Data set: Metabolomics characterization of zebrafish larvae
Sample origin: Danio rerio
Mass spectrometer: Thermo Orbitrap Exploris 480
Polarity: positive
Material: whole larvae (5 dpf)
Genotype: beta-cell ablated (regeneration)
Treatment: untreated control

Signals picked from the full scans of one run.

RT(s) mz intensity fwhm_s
277 574.431 8.2e4 3
277 801.552 8.2e4 14
277 298.115 7.9e4 18
278 191.048 3.1e5 18
278 608.465 1.0e5 12
278 116.071 9.8e4 59
278 634.480 7.9e4 7
278 153.084 1.0e5 15
281 92.398 8.1e4 12
283 351.112 5.4e5 40
283 839.541 4.7e5 41
283 689.560 4.6e5 25
283 327.141 3.9e5 30
283 816.553 3.7e5 21
283 714.564 3.3e5 19
283 334.125 2.4e5 27
283 86.729 2.3e5 13
283 97.620 2.0e5 5
283 341.157 2.0e5 37
283 89.507 1.8e5 25
283 672.409 1.7e5 3
283 734.577 1.6e5 29
283 274.274 1.5e5 11
283 678.508 1.4e5 29
283 701.558 1.3e5 9
283 788.564 1.2e5 26
283 192.052 1.0e5 7
283 97.731 9.6e4 3
283 86.840 9.2e4 10
283 496.806 9.0e4 10
283 354.152 8.9e4 9
283 97.844 8.2e4 25
283 94.953 7.9e4 5
283 354.285 7.9e4 6
283 86.505 7.8e4 10
283 87.625 7.7e4 7
283 236.128 7.7e4 15
283 804.652 7.6e4 19
284 82.053 5.1e5 18
285 735.580 9.7e4 18
285 322.097 9.4e4 9
285 690.562 1.7e5 20
285 211.095 1.4e5 26
285 352.116 9.0e4 25
285 163.098 8.9e4 6
286 767.541 3.2e5 32
286 274.176 1.3e5 15
286 867.624 1.2e5 16
289 174.112 1.3e5 18
289 156.102 1.3e5 17
289 140.082 8.6e4 9
289 86.840 8.5e4 7
293 265.155 2.7e5 18
293 202.107 2.5e5 27
293 143.081 1.9e5 22
295 777.562 3.4e5 33
295 89.620 2.0e5 13
295 161.092 1.5e5 16
297 89.731 1.0e5 15
298 310.274 4.4e5 14
298 178.107 2.2e5 18
298 840.544 1.4e5 32
298 292.264 1.1e5 13
298 246.189 2.7e5 19
298 295.165 1.9e5 19
298 240.109 1.3e5 20
298 326.146 1.0e5 25
299 235.119 9.2e4 19
300 101.071 3.1e5 5
300 83.060 1.1e5 5
300 474.291 1.0e5 20
300 146.064 7.5e5 4
301 78.176 1.1e5 5
302 776.559 7.5e5 33
302 92.286 5.3e5 27
302 92.398 2.7e5 23
302 872.580 2.2e5 30
302 723.593 2.0e5 26
302 259.220 1.7e5 17
302 496.304 1.5e5 23
302 270.106 1.3e5 38
302 281.107 1.0e5 20
302 89.507 8.3e4 5
302 340.173 3.4e5 23
302 540.331 2.1e5 25
302 518.317 1.9e5 35
302 718.583 1.6e5 31
302 429.217 1.5e5 16
302 562.846 1.2e5 36
302 286.201 7.7e4 41
303 304.102 2.9e5 25
303 704.523 2.8e5 35
303 166.072 2.2e5 17
303 239.248 1.3e5 14
304 326.075 4.2e5 35
308 812.581 7.9e4 27
309 562.343 2.3e5 27
309 145.067 9.3e4 16
310 300.290 3.0e5 18
310 282.103 1.8e5 13
310 137.039 1.8e5 10
310 272.101 1.5e5 14
310 145.060 2.4e5 13
311 168.033 3.3e5 16
311 584.357 2.1e5 25
311 195.099 1.1e5 14
311 838.595 8.4e4 17
311 137.055 7.8e4 8
311 607.372 7.7e4 7
312 85.076 6.6e5 3
312 282.279 2.0e5 18
312 540.832 9.7e4 28
313 182.104 1.1e5 15
314 282.089 6.4e5 16
314 145.053 5.8e5 20
314 138.043 3.8e5 22
314 319.245 7.9e4 18
315 175.002 1.5e5 20
315 274.088 1.3e5 13
315 291.094 1.1e5 16
315 78.287 7.6e4 8
315 168.088 8.6e4 20
318 802.535 2.3e5 51
318 814.537 1.1e5 45
319 137.040 1.2e5 10
319 628.885 1.4e5 16
319 694.923 8.5e4 31
319 170.129 8.0e4 51
320 764.559 6.6e5 39
320 857.589 5.1e5 39
320 78.176 3.6e5 33
320 202.144 3.1e5 22
320 236.094 2.8e5 24
320 316.223 2.5e5 12
320 304.300 2.4e5 14
320 606.370 2.2e5 22
320 650.396 2.2e5 25
320 236.065 2.2e5 20
320 182.048 2.1e5 13
320 672.409 1.9e5 9
320 144.044 1.6e5 14
320 716.523 1.5e5 15
320 883.604 1.4e5 41
320 92.398 1.4e5 5
320 780.629 1.4e5 12
320 742.539 1.4e5 29
320 706.507 1.1e5 4
320 236.098 1.1e5 15
320 591.191 1.1e5 7
320 281.086 1.0e5 12
320 806.649 8.9e4 3
320 735.545 8.7e4 5
320 327.141 8.7e4 14
320 88.062 8.4e4 4
320 89.396 8.2e4 5
320 864.554 8.1e4 15
320 89.842 7.7e4 5
320 86.952 7.7e4 20
320 137.055 7.6e4 9
322 236.058 7.8e4 9
323 334.055 1.7e5 20
324 237.075 5.8e5 22
324 263.142 4.3e5 18
324 628.383 3.4e5 7
324 92.286 2.1e5 6
324 184.073 1.8e5 33
324 662.485 1.8e5 3
324 78.287 1.5e5 9
324 727.575 1.4e5 7
324 632.473 1.3e5 8
324 694.422 1.2e5 9
324 372.116 1.1e5 13
324 541.333 9.1e4 14
324 807.475 9.0e4 8
324 89.842 8.2e4 5
327 123.055 8.5e4 5
327 204.093 7.7e4 47
327 374.132 8.4e4 16
328 236.090 2.2e5 14
328 555.167 1.5e5 19
328 672.910 1.4e5 9
328 258.060 1.1e5 31
329 260.161 1.5e5 15
329 78.287 1.2e5 12
329 181.059 8.4e4 8
329 716.435 8.1e4 15
330 238.127 9.3e4 4
332 92.510 9.7e4 16
332 240.080 7.5e5 33
332 188.092 7.3e5 22
332 268.104 6.5e5 28
332 86.840 6.3e5 33
332 283.123 5.2e5 24
332 533.185 4.3e5 14
332 276.050 3.9e5 28
332 86.727 2.8e5 33
332 288.142 1.7e5 20
332 768.552 1.7e5 34
332 486.353 1.4e5 27
332 867.625 1.4e5 7
332 618.458 1.3e5 25
332 298.347 1.3e5 20
332 479.847 1.2e5 6
332 218.067 1.2e5 28
332 676.500 1.2e5 22
332 816.592 1.2e5 14
332 523.874 1.1e5 5
332 300.095 1.1e5 13
332 545.385 1.1e5 34
332 195.075 9.3e4 27
332 198.155 9.0e4 28
332 813.685 8.7e4 13
332 494.350 8.6e4 30
332 797.588 7.6e4 13
334 101.071 4.1e5 3
334 83.060 1.9e5 6
334 74.060 1.1e5 7
335 238.073 4.2e5 18
335 878.569 3.1e5 4
335 273.121 3.0e5 22
335 238.119 2.5e5 17
335 780.648 2.1e5 32
335 780.629 1.9e5 25
335 257.113 1.7e5 21
335 523.372 1.6e5 6
335 459.148 1.6e5 10
335 574.432 1.2e5 5
335 508.366 9.5e4 57
335 780.433 8.6e4 6
336 516.364 7.9e4 24
337 739.511 3.1e5 37
337 237.123 1.1e5 16
337 89.842 1.0e5 5
338 80.037 2.0e5 256
338 796.582 1.6e5 11
338 92.510 1.3e5 6
338 819.573 7.2e5 40
338 82.053 6.7e5 51
338 692.523 1.6e5 24
338 79.029 1.3e5 153
338 84.062 1.0e5 9
338 195.141 9.3e4 33
338 567.398 8.9e4 20
338 86.953 8.7e4 7
338 844.529 8.0e4 7
339 738.507 7.0e5 39
339 238.064 1.5e5 18
339 769.557 8.0e4 20
340 838.604 2.1e5 26
340 479.346 1.8e5 16
340 194.104 9.4e4 13
340 78.287 8.3e4 5
340 174.065 7.8e4 14
340 278.106 4.6e5 22
340 261.079 4.0e5 26
340 497.162 3.2e5 22
340 302.207 3.0e5 18
340 296.147 2.8e5 18
340 896.631 1.4e5 24
340 803.539 1.4e5 38
340 238.068 1.3e5 9
340 241.084 1.0e5 33
340 239.113 8.8e4 12
341 164.047 9.4e4 6
341 277.104 8.1e4 22
342 241.101 9.2e4 12
342 776.520 7.9e4 39
344 351.152 8.6e4 16
344 401.143 3.8e5 15
344 89.618 2.9e5 19
344 174.059 2.5e5 26
344 878.570 2.2e5 5
344 327.106 1.3e5 22
344 86.953 1.1e5 5
344 875.600 9.6e4 24
344 345.144 9.2e4 16
344 859.603 8.5e4 16
344 648.468 8.4e4 9
344 824.610 7.7e4 42
345 836.606 7.8e4 36
346 813.685 9.6e4 26
346 295.166 3.2e5 20
346 165.054 2.3e5 22
347 779.577 1.7e5 55
347 164.048 1.0e5 7
347 84.062 9.6e4 9
347 167.076 9.3e4 25
348 718.538 3.6e5 35
348 835.597 2.5e5 38
348 791.540 1.6e5 46
348 92.510 1.4e5 14
348 807.474 1.3e5 46
348 121.076 1.2e5 11
348 86.953 1.2e5 5
348 523.873 8.7e4 20
348 740.518 1.3e5 28
348 89.843 1.3e5 12
348 164.048 8.7e4 13
351 778.573 3.9e5 55
351 218.175 1.1e5 14
351 84.062 8.5e4 10
352 822.598 5.9e5 58
352 101.071 2.8e5 5
352 707.597 1.2e5 19
352 545.886 7.9e4 11
353 794.566 7.5e5 57
353 748.527 3.8e5 47
353 806.648 2.6e5 25
353 785.585 2.4e5 37
353 700.572 1.7e5 36
353 719.542 1.7e5 27
353 210.049 1.6e5 16
353 874.596 1.4e5 15
353 746.567 1.4e5 22
353 86.953 1.3e5 16
353 78.176 1.2e5 3
353 538.377 7.8e4 35
354 807.673 1.3e5 27
354 708.546 8.3e4 34
355 784.578 7.9e5 39
355 806.491 3.0e5 32
355 823.603 2.8e5 40
355 749.531 1.8e5 39
355 89.843 1.6e5 6
355 723.516 1.3e5 35
355 201.645 7.9e4 36
355 82.400 7.7e4 8
355 866.622 2.0e5 41
355 235.111 9.6e4 11
355 501.860 9.3e4 25
357 795.571 3.5e5 41
357 186.039 3.3e5 34
359 760.578 2.8e5 40
359 171.113 2.2e5 13
359 750.537 1.7e5 48
359 127.087 1.6e5 10
359 807.650 1.1e5 21
359 717.592 4.1e5 14
359 766.574 3.4e5 32
359 810.586 2.7e5 39
359 745.558 2.1e5 30
359 793.597 2.0e5 33
359 770.569 1.4e5 31
359 806.697 9.1e4 31
359 787.669 9.0e4 40
360 807.494 1.3e5 6
360 224.041 1.1e5 12
360 772.584 1.1e5 22
361 238.057 3.9e5 12
363 878.570 7.2e5 3
363 222.099 4.8e5 11
363 318.081 4.4e5 3
363 145.047 3.1e5 3
363 854.568 2.7e5 3
363 778.535 2.0e5 3
363 280.104 1.7e5 3
363 852.554 1.4e5 3
363 159.028 1.4e5 3
363 754.538 1.3e5 3
363 245.186 1.2e5 4
363 496.340 1.1e5 10
363 295.093 9.5e4 7
363 776.559 8.7e4 3
363 111.092 8.6e4 10
364 836.524 2.6e5 4
364 722.512 2.4e5 31
364 721.587 2.3e5 4
364 788.522 1.6e5 3
364 245.095 1.5e5 13
364 838.539 1.3e5 4
364 731.606 1.2e5 20
364 761.584 8.3e4 25
364 230.140 7.8e4 28
365 89.731 7.9e5 41
365 706.539 7.1e5 35
365 828.552 5.5e5 20
365 733.558 5.4e5 33
365 864.623 4.6e5 22
365 744.554 4.6e5 31
365 790.536 3.1e5 50
365 767.578 1.7e5 30
365 89.843 1.6e5 18
365 346.332 1.5e5 37
365 84.948 8.8e4 8
365 844.526 8.3e4 7
368 284.122 3.2e5 14
368 280.104 1.8e5 3
368 104.107 1.1e5 43
368 294.155 1.0e5 26
368 276.126 4.4e5 8
368 260.186 3.2e5 29
368 141.999 2.2e5 9
368 202.071 1.8e5 16
368 274.201 1.7e5 13
369 246.096 1.2e5 12
370 361.140 1.7e5 5
370 160.097 8.5e4 6
370 142.086 8.1e4 5
370 82.053 5.3e5 24
370 169.067 1.0e5 5
